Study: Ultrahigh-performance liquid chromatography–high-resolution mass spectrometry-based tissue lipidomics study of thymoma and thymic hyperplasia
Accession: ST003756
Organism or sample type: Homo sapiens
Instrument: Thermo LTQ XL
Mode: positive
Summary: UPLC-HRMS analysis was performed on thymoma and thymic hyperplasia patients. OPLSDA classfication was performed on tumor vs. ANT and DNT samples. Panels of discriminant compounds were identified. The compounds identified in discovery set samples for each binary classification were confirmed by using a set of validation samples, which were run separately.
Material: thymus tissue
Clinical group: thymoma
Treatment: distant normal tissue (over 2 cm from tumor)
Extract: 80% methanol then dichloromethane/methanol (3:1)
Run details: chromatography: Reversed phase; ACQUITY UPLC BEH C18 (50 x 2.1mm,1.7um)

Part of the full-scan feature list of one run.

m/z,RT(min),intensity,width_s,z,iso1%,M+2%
1051.668,0.97,9.7e3,4,-,-,-
425.408,0.97,9.1e3,6,-,-,-
653.616,0.97,8.1e3,4,-,-,-
282.279,0.97,7.8e3,9,-,-,-
552.304,0.97,6.9e3,6,-,-,-
130.590,0.97,6.1e3,5,-,-,-
1001.653,0.98,3.6e4,5,1,47,-
570.454,0.98,3.1e4,5,1,45,-
1009.621,0.98,2.6e4,5,-,-,-
975.637,0.98,2.2e4,5,1,74,-
518.320,0.98,1.3e4,7,-,-,-
677.617,0.98,1.3e4,4,-,-,-
666.430,0.98,9.6e3,5,-,-,-
983.602,0.98,6.8e3,8,-,-,-
619.160,0.98,5.0e3,4,-,-,-
548.369,1.00,7.1e4,6,1,25,-
374.302,1.00,5.2e4,6,1,19,-
526.429,1.00,4.6e4,6,1,24,-
468.328,1.00,2.0e4,5,-,-,-
513.386,1.00,1.6e4,6,-,-,-
550.269,1.00,1.2e4,6,-,-,-
363.309,1.00,6.4e3,4,-,-,-
339.288,1.00,6.4e3,7,-,-,-
556.337,1.00,4.7e3,6,-,-,-
482.403,1.01,4.4e4,7,1,28,-
350.304,1.01,3.0e4,6,-,-,-
427.355,1.01,2.7e4,4,-,-,-
445.366,1.01,2.5e4,6,1,27,-
485.358,1.01,2.0e4,4,1,23,-
390.312,1.01,1.7e4,6,-,-,-
408.366,1.01,1.2e4,6,-,-,-
120.078,1.01,8.6e3,6,-,-,-
348.290,1.01,6.7e3,6,-,-,-
482.287,1.01,6.0e3,5,-,-,-
522.279,1.01,5.3e3,5,-,-,-
344.227,1.01,4.3e3,16,-,-,-
312.362,1.03,4.5e4,5,1,15,-
322.274,1.03,4.0e4,5,1,20,-
364.341,1.03,1.6e4,6,-,-,-
305.247,1.03,1.4e4,6,-,-,-
522.274,1.03,5.0e3,6,-,-,-
284.294,1.03,4.8e3,11,-,-,-
510.318,1.03,4.8e3,4,-,-,-
334.294,1.03,3.6e3,16,-,-,-
438.377,1.04,6.5e4,6,1,18,-
384.346,1.04,4.0e4,25,-,-,-
401.409,1.04,2.1e4,7,-,-,-
842.648,1.04,9.6e3,5,-,-,-
468.306,1.04,9.2e3,8,-,-,-
338.340,1.04,8.8e3,8,-,-,-
319.283,1.04,8.2e3,5,-,-,-
848.626,1.04,6.7e3,6,-,-,-
804.600,1.04,6.7e3,6,-,-,-
403.351,1.04,4.8e3,5,-,-,-
636.421,1.04,4.3e3,8,-,-,-
466.407,1.04,3.7e3,5,-,-,-
394.352,1.06,5.9e4,5,1,14,-
292.284,1.06,5.3e4,5,-,-,-
510.352,1.06,1.3e4,9,1,34,-
275.258,1.06,1.1e4,5,-,-,-
760.574,1.06,1.1e4,6,-,-,-
320.315,1.06,8.4e3,5,-,-,-
274.269,1.06,7.1e3,9,-,-,-
799.555,1.06,4.2e3,6,-,-,-
559.517,1.08,6.1e4,5,1,39,-
484.304,1.08,5.3e4,6,1,19,-
297.290,1.08,3.8e4,6,1,14,-
650.436,1.08,2.1e4,7,1,36,-
103.111,1.08,1.8e4,63,-,-,-
672.522,1.08,1.5e4,7,1,26,-
196.819,1.08,1.5e4,9,-,-,-
429.367,1.08,1.5e4,7,-,-,-
554.173,1.08,1.3e4,5,-,-,-
716.548,1.08,1.1e4,7,-,-,-
601.332,1.08,7.8e3,4,-,-,-
489.258,1.08,7.0e3,6,-,-,-
494.322,1.08,6.8e3,11,-,-,-
422.382,1.08,6.5e3,6,-,-,-
755.528,1.08,5.6e3,5,-,-,-
618.358,1.08,5.4e3,5,-,-,-
364.355,1.08,4.0e3,4,-,-,-
467.278,1.09,5.6e4,7,1,24,-
350.326,1.09,4.3e4,5,-,-,-
482.358,1.09,2.8e4,6,1,29,-
438.296,1.09,1.2e4,6,-,-,-
325.320,1.09,9.0e3,8,-,-,-
388.393,1.09,6.7e3,10,-,-,-
676.453,1.09,5.6e3,6,-,-,-
276.280,1.09,4.6e3,21,-,-,-
333.299,1.09,4.4e3,5,-,-,-
526.311,1.11,2.6e4,8,1,30,-
508.374,1.11,1.6e4,6,-,-,-
378.357,1.11,7.6e3,6,-,-,-
733.515,1.11,7.5e3,4,2,74,-
380.350,1.11,6.8e3,5,-,-,-
298.346,1.11,4.5e3,6,-,-,-
428.371,1.11,4.2e3,6,-,-,-
306.300,1.11,4.2e3,8,-,-,-
336.325,1.13,7.8e4,6,-,-,-
376.317,1.13,2.6e4,6,-,-,-
628.496,1.13,1.8e4,8,1,28,-
808.566,1.13,1.1e4,7,-,-,-
532.337,1.13,1.0e4,8,-,-,-
284.331,1.13,6.2e3,6,-,-,-
711.501,1.13,6.0e3,6,-,-,-
212.200,1.13,5.3e3,3,-,-,-
221.060,1.13,4.7e3,13,-,-,-
907.257,1.13,4.6e3,43,-,-,-
834.581,1.13,4.1e3,6,-,-,-
122.125,1.13,4.0e3,28,-,-,-
464.311,1.13,3.7e3,5,-,-,-
270.315,1.14,4.5e4,5,1,8,-
196.820,1.14,1.4e4,10,-,-,-
427.424,1.14,1.4e4,7,-,-,-
667.475,1.14,1.1e4,6,2,81,-
689.487,1.14,7.8e3,7,2,83,-
395.362,1.14,4.9e3,5,-,-,-
372.230,1.14,4.7e3,6,-,-,-
429.403,1.16,2.1e4,15,-,-,-
584.470,1.16,2.0e4,8,1,23,-
115.122,1.16,1.4e4,12,-,-,-
645.462,1.16,1.2e4,6,2,69,-
558.352,1.16,8.7e3,8,-,-,-
806.552,1.16,6.8e3,7,1,55,-
554.437,1.16,6.2e3,5,-,-,-
416.371,1.16,4.6e3,8,-,-,-
129.102,1.16,4.0e3,8,-,-,-
572.393,1.18,7.4e4,7,1,29,-
436.341,1.18,4.9e4,11,1,18,-
372.346,1.18,4.5e4,5,1,13,-
116.143,1.18,3.5e4,13,-,-,-
103.122,1.18,3.0e4,13,-,-,-
540.444,1.18,2.7e4,9,1,23,-
623.451,1.18,2.0e4,4,2,44,-
324.216,1.18,1.3e4,10,-,-,-
354.311,1.18,9.7e3,5,-,-,-
274.269,1.18,8.3e3,6,-,-,-
274.280,1.18,6.3e3,22,-,-,-
488.298,1.18,5.2e3,8,-,-,-
485.278,1.18,4.1e3,4,-,-,-
496.419,1.19,2.6e4,9,1,22,-
422.346,1.19,1.2e4,5,-,-,-
601.437,1.19,1.1e4,5,2,88,-
452.393,1.21,2.6e4,9,1,18,-
502.387,1.21,2.4e4,4,1,23,-
579.423,1.21,1.4e4,6,2,55,-
393.205,1.21,1.3e4,4,-,-,-
557.410,1.21,9.9e3,5,2,57,-
399.320,1.21,6.5e3,5,-,-,-
409.370,1.21,5.4e3,10,-,-,-
622.405,1.21,4.9e3,9,-,-,-
516.365,1.21,4.4e3,4,-,-,-
537.533,1.23,7.4e4,5,1,26,-
256.263,1.23,6.7e4,6,1,11,-
474.356,1.23,3.0e4,5,1,22,-
328.320,1.23,3.0e4,7,-,-,-
270.243,1.23,6.3e3,11,-,-,-
482.150,1.23,4.7e3,5,-,-,-
439.319,1.23,4.5e3,4,-,-,-
561.533,1.23,4.2e3,5,-,-,-
137.045,1.24,4.6e4,28,-,-,-
550.385,1.24,1.2e4,9,-,-,-
227.212,1.24,9.9e3,6,-,-,-
710.568,1.24,8.0e3,7,1,46,-
535.399,1.24,6.7e3,5,2,60,-
434.218,1.24,4.4e3,4,-,-,-
428.409,1.26,6.5e4,6,1,15,-
366.230,1.26,1.4e4,6,-,-,-
327.336,1.26,1.1e4,6,-,-,-
458.304,1.26,7.6e3,7,-,-,-
413.264,1.26,5.5e3,19,-,-,-
374.301,1.26,5.3e3,8,-,-,-
441.252,1.26,5.2e3,5,-,-,-
296.258,1.26,4.1e3,28,-,-,-
408.367,1.28,2.2e4,11,-,-,-
392.286,1.28,2.0e4,18,-,-,-
917.781,1.28,1.2e4,7,1,61,-
272.222,1.28,8.9e3,7,-,-,-
513.384,1.28,8.4e3,4,2,34,-
256.227,1.28,6.6e3,13,-,-,-
647.501,1.28,6.0e3,6,-,-,-
507.270,1.29,3.4e4,7,1,20,-
585.530,1.29,1.7e4,5,1,35,-
196.821,1.29,9.5e3,29,-,-,-
413.321,1.29,5.1e3,4,-,-,-
236.167,1.29,4.3e3,10,-,-,-
556.527,1.29,4.3e3,4,-,-,-
682.517,1.31,1.1e4,7,1,51,-
696.506,1.31,9.1e3,7,1,40,-
534.353,1.31,7.3e3,9,-,-,-
453.165,1.31,7.0e3,8,-,-,-
717.541,1.31,5.1e3,5,-,-,-
491.372,1.31,4.1e3,7,-,-,-
964.709,1.31,3.9e3,6,-,-,-
690.530,1.33,5.2e4,6,-,-,-
707.500,1.33,4.6e4,5,1,40,12
685.518,1.33,4.2e4,5,1,34,10
173.132,1.33,2.3e4,11,-,-,-
424.281,1.33,2.2e4,5,1,20,-
437.192,1.33,2.0e4,8,1,25,-
